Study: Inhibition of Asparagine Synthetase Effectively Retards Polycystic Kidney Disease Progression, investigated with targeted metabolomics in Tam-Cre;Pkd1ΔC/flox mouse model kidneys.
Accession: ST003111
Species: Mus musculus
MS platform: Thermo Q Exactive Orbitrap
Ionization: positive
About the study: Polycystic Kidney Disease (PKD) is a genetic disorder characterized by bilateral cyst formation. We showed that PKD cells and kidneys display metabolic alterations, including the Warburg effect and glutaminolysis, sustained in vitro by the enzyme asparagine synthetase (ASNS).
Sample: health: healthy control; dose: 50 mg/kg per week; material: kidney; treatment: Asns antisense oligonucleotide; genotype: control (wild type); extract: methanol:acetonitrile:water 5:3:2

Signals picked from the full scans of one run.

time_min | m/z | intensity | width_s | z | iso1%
2.41 | 288.199 | 1.5e5 | 1 | - | -
2.41 | 286.310 | 1.4e5 | 6 | - | -
2.41 | 556.036 | 1.0e6 | 2 | 3 | 85
2.41 | 279.159 | 9.2e5 | 1 | - | -
2.41 | 844.574 | 5.8e5 | 2 | 2 | 77
2.41 | 149.023 | 3.5e5 | 1 | - | -
2.41 | 524.361 | 3.4e5 | 2 | 2 | 56
2.41 | 825.038 | 2.8e5 | 2 | 2 | 88
2.41 | 847.051 | 2.5e5 | 2 | 2 | 71
2.41 | 526.839 | 2.1e5 | 1 | - | -
2.41 | 578.060 | 2.1e5 | 2 | 3 | 72
2.41 | 630.479 | 1.1e5 | 3 | - | -
2.42 | 569.060 | 1.9e6 | 2 | 3 | 82
2.42 | 554.385 | 1.6e6 | 2 | 3 | 86
2.42 | 579.064 | 6.6e5 | 1 | 3 | 100
2.42 | 822.561 | 6.0e5 | 2 | 2 | 95
2.42 | 580.715 | 4.9e5 | 1 | 3 | 62
2.42 | 551.395 | 2.7e5 | 2 | - | -
2.42 | 239.664 | 2.4e5 | 5 | - | -
2.42 | 573.408 | 1.9e5 | 2 | 2 | 81
2.42 | 504.826 | 1.7e5 | 1 | - | -
2.42 | 397.724 | 1.2e5 | 9 | - | -
2.42 | 792.550 | 1.1e5 | 5 | - | -
2.42 | 740.523 | 1.4e6 | 18 | 1 | 48
2.42 | 539.709 | 1.3e6 | 2 | 3 | 78
2.42 | 564.388 | 6.8e5 | 1 | 3 | 72
2.42 | 800.548 | 6.6e5 | 2 | 2 | 86
2.42 | 478.322 | 6.4e5 | 5 | 1 | 40
2.42 | 779.036 | 5.6e5 | 3 | - | -
2.42 | 502.348 | 4.2e5 | 1 | 2 | 54
2.42 | 566.040 | 4.1e5 | 1 | 3 | 121
2.42 | 256.300 | 3.9e5 | 11 | - | -
2.42 | 572.364 | 3.8e5 | 2 | - | -
2.42 | 557.688 | 2.9e5 | 2 | 3 | 76
2.42 | 529.382 | 2.7e5 | 2 | 2 | 54
2.42 | 781.012 | 2.5e5 | 3 | 2 | 70
2.42 | 803.025 | 2.5e5 | 2 | 2 | 83
2.42 | 595.372 | 2.1e5 | 1 | 2 | 56
2.42 | 543.347 | 1.8e5 | 2 | 3 | 50
2.42 | 837.566 | 1.8e5 | 1 | 2 | 80
2.42 | 692.458 | 1.6e5 | 1 | - | -
2.42 | 548.709 | 1.5e5 | 2 | - | -
2.42 | 478.293 | 1.2e5 | 3 | - | -
2.43 | 110.071 | 1.5e6 | 1 | - | -
2.43 | 87.092 | 1.3e6 | 1 | - | -
2.43 | 128.118 | 1.2e6 | 1 | - | -
2.43 | 97.076 | 1.0e6 | 1 | - | -
2.43 | 541.361 | 8.2e5 | 3 | 3 | 75
2.43 | 526.686 | 6.3e5 | 3 | 3 | 86
2.43 | 177.164 | 3.2e5 | 1 | - | -
2.43 | 129.066 | 2.8e5 | 4 | - | -
2.43 | 131.082 | 2.3e5 | 7 | - | -
2.43 | 815.552 | 2.3e5 | 1 | 2 | 80
2.43 | 96.056 | 2.1e5 | 8 | - | -
2.43 | 195.174 | 1.5e5 | 1 | - | -
2.43 | 549.713 | 5.4e5 | 2 | 3 | 94
2.43 | 551.365 | 3.4e5 | 2 | 3 | 118
2.43 | 480.336 | 2.2e5 | 1 | - | -
2.43 | 557.040 | 2.1e5 | 2 | - | -
2.43 | 507.369 | 2.0e5 | 2 | 2 | 68
2.43 | 525.034 | 7.9e5 | 3 | 3 | 86
2.43 | 535.037 | 6.7e5 | 1 | 3 | 70
2.43 | 778.534 | 5.4e5 | 3 | 1 | 47
2.43 | 793.541 | 2.8e5 | 2 | 2 | 81
2.43 | 604.406 | 2.5e5 | 1 | - | -
2.43 | 543.013 | 2.1e5 | 3 | - | -
2.43 | 410.348 | 1.9e5 | 3 | - | -
2.43 | 363.160 | 1.5e5 | 1 | - | -
2.43 | 460.799 | 1.5e5 | 1 | - | -
2.43 | 551.345 | 1.5e5 | 1 | - | -
2.43 | 528.337 | 1.4e5 | 3 | 3 | 95
2.43 | 676.460 | 1.1e5 | 5 | 3 | 119
2.44 | 756.521 | 7.2e5 | 3 | 2 | 83
2.44 | 536.689 | 4.2e5 | 1 | 3 | 99
2.44 | 512.010 | 4.2e5 | 3 | 3 | 85
2.44 | 522.014 | 3.9e5 | 1 | 3 | 88
2.44 | 510.358 | 3.8e5 | 3 | 3 | 79
2.44 | 758.999 | 2.7e5 | 3 | 2 | 77
2.44 | 497.335 | 2.3e5 | 2 | 3 | 93
2.44 | 463.343 | 2.1e5 | 3 | 2 | 51
2.44 | 371.277 | 1.9e5 | 4 | - | -
2.44 | 341.178 | 1.4e5 | 1 | - | -
2.44 | 530.288 | 1.1e5 | 2 | - | -
2.44 | 734.508 | 8.2e5 | 3 | 2 | 66
2.44 | 771.526 | 4.6e5 | 1 | 2 | 77
2.44 | 520.362 | 4.6e5 | 2 | 3 | 100
2.44 | 560.379 | 3.5e5 | 1 | - | -
2.44 | 736.986 | 2.8e5 | 3 | 2 | 85
2.44 | 485.356 | 2.2e5 | 2 | 2 | 64
2.44 | 774.004 | 1.6e5 | 1 | 2 | 65
2.44 | 414.358 | 1.6e5 | 5 | - | -
2.44 | 487.833 | 1.3e5 | 2 | - | -
2.44 | 465.820 | 1.2e5 | 2 | - | -
2.44 | 322.295 | 1.1e5 | 3 | - | -
2.45 | 614.448 | 1.4e5 | 1 | - | -
2.45 | 513.662 | 1.3e5 | 3 | - | -
2.45 | 749.513 | 4.7e5 | 1 | 2 | 93
2.45 | 505.687 | 3.8e5 | 1 | 3 | 66
2.45 | 507.338 | 3.7e5 | 1 | 3 | 62
2.45 | 110.522 | 3.5e5 | 23 | - | -
